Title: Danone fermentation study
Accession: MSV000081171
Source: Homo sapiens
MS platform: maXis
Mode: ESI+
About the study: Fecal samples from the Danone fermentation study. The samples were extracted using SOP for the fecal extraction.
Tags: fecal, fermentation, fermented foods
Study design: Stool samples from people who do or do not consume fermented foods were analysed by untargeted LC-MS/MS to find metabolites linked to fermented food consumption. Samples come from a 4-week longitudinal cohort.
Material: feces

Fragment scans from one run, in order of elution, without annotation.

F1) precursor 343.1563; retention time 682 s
163.074,1.000
105.034,0.267
164.079,0.148
341.106,0.125
282.880,0.087
113.958,0.084
164.912,0.080
307.908,0.080
205.022,0.077
181.159,0.075
202.071,0.075
95.974,0.073
106.038,0.055
170.007,0.052

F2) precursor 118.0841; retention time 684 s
118.086,1.000
76.929,0.116
95.007,0.056
100.076,0.044
94.939,0.037

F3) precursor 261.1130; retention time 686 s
261.110,1.000
238.931,0.152
237.949,0.087
238.901,0.081
228.908,0.071
84.956,0.068
190.866,0.068
136.929,0.062
250.850,0.062
189.875,0.059
244.028,0.059
188.977,0.050

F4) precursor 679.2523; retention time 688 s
365.135,1.000
337.105,0.870
149.058,0.133
366.132,0.123
617.747,0.123
550.771,0.110
566.036,0.110
328.878,0.107
594.667,0.097
481.501,0.090
639.733,0.090
619.277,0.087
365.068,0.080
136.070,0.073

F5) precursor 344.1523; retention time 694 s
163.074,1.000
105.033,0.427
164.078,0.126
155.897,0.049
280.884,0.049
162.949,0.043
342.057,0.042
158.910,0.040

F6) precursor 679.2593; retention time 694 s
365.135,1.000
337.106,0.671
366.139,0.200
365.083,0.116
562.715,0.095
331.213,0.082
568.285,0.082
223.199,0.079
245.032,0.079
502.884,0.074
598.753,0.071
115.040,0.068
542.225,0.063
337.049,0.061

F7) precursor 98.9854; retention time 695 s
98.984,1.000
87.006,0.420
96.012,0.204
88.008,0.109
90.945,0.080
80.974,0.078
80.958,0.061
88.952,0.039

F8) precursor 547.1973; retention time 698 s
337.103,1.000
526.999,0.180
398.156,0.106
293.821,0.086
337.008,0.086
115.962,0.084
149.057,0.079
493.733,0.076
236.958,0.074
387.294,0.074
536.992,0.074
337.057,0.071
452.409,0.071
336.965,0.067

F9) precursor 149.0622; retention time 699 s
149.059,1.000
105.032,0.170
135.102,0.073
106.996,0.029
106.038,0.028
122.023,0.021
140.927,0.020
131.997,0.017
128.016,0.016

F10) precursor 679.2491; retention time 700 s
365.134,1.000
337.100,0.702
367.139,0.194
366.149,0.161
338.111,0.127
163.079,0.085
436.825,0.070
164.972,0.068
495.727,0.068
393.979,0.063
563.075,0.063
613.272,0.063
234.087,0.061
562.512,0.055

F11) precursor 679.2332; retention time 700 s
365.137,1.000
366.135,0.392
337.098,0.213
338.116,0.174
481.673,0.117
366.076,0.089
472.367,0.080
365.015,0.078
595.787,0.073
502.737,0.067
628.900,0.067
634.435,0.064
467.748,0.062
560.672,0.057

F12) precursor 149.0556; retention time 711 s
149.059,1.000
105.034,0.172
135.105,0.045
106.040,0.028
134.101,0.023
95.049,0.021
116.970,0.020
122.022,0.018
132.006,0.017

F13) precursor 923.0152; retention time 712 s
923.011,1.000
789.991,0.568
677.976,0.385
565.963,0.203
247.932,0.168
321.929,0.116
790.980,0.097
545.961,0.077
453.956,0.073
319.936,0.061
675.984,0.060
433.938,0.057
341.931,0.055
250.917,0.054

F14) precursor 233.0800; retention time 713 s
233.078,1.000
105.032,0.126
197.008,0.100
106.035,0.073
205.014,0.062
168.926,0.051
148.836,0.044
215.014,0.042
215.036,0.042
188.925,0.035
209.032,0.035
209.956,0.035
74.974,0.033
206.933,0.033

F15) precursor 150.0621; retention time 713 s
135.103,1.000
105.034,0.856
150.063,0.569
133.088,0.139
144.970,0.139
136.109,0.134
89.958,0.104
140.949,0.089

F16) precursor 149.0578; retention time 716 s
149.060,1.000
105.034,0.266
135.107,0.024
77.039,0.020
140.952,0.019
131.931,0.016

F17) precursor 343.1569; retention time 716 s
163.075,1.000
105.033,0.387
164.076,0.164
106.032,0.082
77.038,0.052
133.977,0.052
270.915,0.050
145.065,0.048
183.052,0.048
319.290,0.048
283.879,0.042
163.032,0.040

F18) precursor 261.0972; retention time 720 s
207.137,1.000
229.072,0.971
244.277,0.886
212.071,0.657
149.056,0.600
181.953,0.600
204.927,0.600
180.014,0.572
211.940,0.514
212.982,0.514
156.999,0.457

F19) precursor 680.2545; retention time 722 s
365.135,1.000
337.107,0.335
366.143,0.272
365.068,0.093
556.508,0.083
338.116,0.065
563.359,0.065
645.010,0.056
368.154,0.052
455.925,0.050
621.238,0.050
267.052,0.048
441.383,0.048
496.381,0.048

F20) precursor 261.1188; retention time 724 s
230.070,1.000
238.937,0.955
139.074,0.636
209.143,0.614
213.006,0.614
118.923,0.568
237.005,0.546
245.034,0.500
237.979,0.455
256.935,0.455
237.910,0.409
154.943,0.386
243.101,0.364

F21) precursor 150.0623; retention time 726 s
105.033,1.000
150.064,0.580
135.105,0.185
77.041,0.167
140.951,0.086
123.082,0.063
135.086,0.063
132.004,0.057
107.085,0.052

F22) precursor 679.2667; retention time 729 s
365.139,1.000
337.101,0.468
366.141,0.178
254.083,0.120
445.708,0.101
365.012,0.098
656.955,0.093
612.722,0.090
267.016,0.074
340.102,0.074
338.099,0.072
159.959,0.069
337.197,0.069
656.858,0.069

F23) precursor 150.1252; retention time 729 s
150.128,1.000
105.035,0.292
135.103,0.065
139.836,0.046
132.004,0.044
120.899,0.036
126.970,0.034
121.027,0.029

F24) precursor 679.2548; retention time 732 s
365.135,1.000
337.099,0.284
366.137,0.257
365.051,0.076
338.123,0.065
184.989,0.063
107.025,0.058
172.217,0.054
337.045,0.052
163.078,0.051
648.723,0.049
372.747,0.047
553.325,0.047
367.141,0.045

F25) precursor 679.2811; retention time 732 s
365.137,1.000
337.102,0.787
366.136,0.194
594.973,0.086
365.064,0.069
336.960,0.067
337.044,0.065
318.889,0.061
337.937,0.060
393.426,0.054
474.747,0.054
572.652,0.052
366.095,0.050
446.940,0.050

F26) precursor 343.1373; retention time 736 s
163.075,1.000
105.033,0.163
164.077,0.120
106.037,0.045

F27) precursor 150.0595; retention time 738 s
105.032,1.000
135.106,0.354
95.053,0.173
105.072,0.096
87.046,0.085
121.015,0.063
140.955,0.059

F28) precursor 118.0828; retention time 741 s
118.085,1.000
82.067,0.085
76.934,0.057

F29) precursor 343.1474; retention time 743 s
163.074,1.000
105.033,0.342
164.080,0.127
266.996,0.049

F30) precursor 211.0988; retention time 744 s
149.057,1.000
105.033,0.447
179.091,0.061
106.036,0.055
150.065,0.046
167.954,0.046
125.982,0.044
193.930,0.044

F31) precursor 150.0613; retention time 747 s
105.033,1.000
150.064,0.912
135.103,0.475
89.061,0.129
99.001,0.120
95.052,0.092
107.086,0.092

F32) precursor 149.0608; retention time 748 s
149.059,1.000
105.034,0.173
135.107,0.025
95.054,0.024
108.941,0.022
132.004,0.018
118.985,0.016
107.954,0.015

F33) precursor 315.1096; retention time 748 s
149.060,1.000
150.061,0.137
105.033,0.129

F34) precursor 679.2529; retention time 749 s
365.137,1.000
337.105,0.581
366.141,0.349
446.531,0.072
485.096,0.070
561.292,0.053
337.049,0.051
304.902,0.049
331.894,0.047
640.019,0.045
368.362,0.043
374.758,0.043
387.819,0.043
424.743,0.043

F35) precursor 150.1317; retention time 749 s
150.128,1.000
105.034,0.742
135.103,0.305
108.056,0.124
131.999,0.076
95.045,0.053
134.094,0.047
144.979,0.040

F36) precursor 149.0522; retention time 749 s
105.033,1.000
135.103,0.315
146.021,0.162
96.061,0.158
130.006,0.095

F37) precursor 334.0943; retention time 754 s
149.061,1.000
150.064,0.167
105.030,0.064

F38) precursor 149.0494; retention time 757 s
105.034,1.000
132.003,0.071
136.103,0.042

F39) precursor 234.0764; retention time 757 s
216.243,1.000
205.006,0.750
176.941,0.600
187.954,0.600
182.996,0.575
172.952,0.550
170.914,0.500
211.940,0.400

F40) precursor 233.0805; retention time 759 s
233.078,1.000
105.035,0.138
209.066,0.133
208.969,0.054
197.017,0.049
163.082,0.044
228.974,0.043
218.072,0.038
77.035,0.035
95.049,0.034
115.965,0.034
191.002,0.032
116.995,0.028
218.858,0.025

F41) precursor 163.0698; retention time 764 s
105.034,1.000
139.988,0.183
139.965,0.152
131.971,0.125
131.049,0.116
117.983,0.107
116.962,0.094
160.075,0.094
144.039,0.071

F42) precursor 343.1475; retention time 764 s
163.076,1.000
105.032,0.318
164.078,0.146
295.038,0.051
181.087,0.045
96.053,0.043
217.058,0.043

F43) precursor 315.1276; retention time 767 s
149.059,1.000
105.033,0.179
150.062,0.171

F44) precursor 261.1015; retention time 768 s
259.100,1.000
175.078,0.879
195.028,0.788
202.936,0.727
204.030,0.727
225.058,0.697
254.952,0.697
105.033,0.576
242.966,0.545

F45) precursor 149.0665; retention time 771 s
105.034,1.000
135.103,0.321
95.047,0.134

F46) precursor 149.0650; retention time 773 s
105.033,1.000
135.103,0.220
130.089,0.145
130.008,0.142
77.036,0.098
121.024,0.088
128.019,0.088
127.040,0.068

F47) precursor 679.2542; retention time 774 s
365.135,1.000
337.102,0.565
366.139,0.343
338.104,0.080
443.268,0.069
639.017,0.063
261.833,0.058
391.901,0.056
350.954,0.052
395.991,0.052
492.468,0.052
337.067,0.050
349.108,0.050
609.394,0.050

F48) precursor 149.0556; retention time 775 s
149.059,1.000
105.034,0.168
134.093,0.018
106.032,0.015
144.984,0.015
121.011,0.013
138.048,0.010
95.050,0.009
131.963,0.009
127.000,0.008
135.103,0.008
118.065,0.007

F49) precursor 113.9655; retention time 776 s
113.965,1.000
90.947,0.920
108.958,0.413
108.025,0.227
92.948,0.147
95.084,0.133
90.923,0.127
100.940,0.107

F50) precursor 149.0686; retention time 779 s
105.032,1.000
131.015,0.118
121.099,0.099
76.953,0.095
135.106,0.091
131.993,0.080
131.046,0.076

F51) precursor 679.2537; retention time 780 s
365.137,1.000
337.105,0.658
366.138,0.313
338.111,0.105
261.107,0.065
515.907,0.055
621.060,0.048
365.080,0.046
611.096,0.044
264.997,0.042
368.251,0.040
455.879,0.040
500.723,0.040

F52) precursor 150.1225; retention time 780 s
105.033,1.000
128.075,0.155
127.033,0.141
135.001,0.141
77.037,0.117
80.993,0.089
135.102,0.089
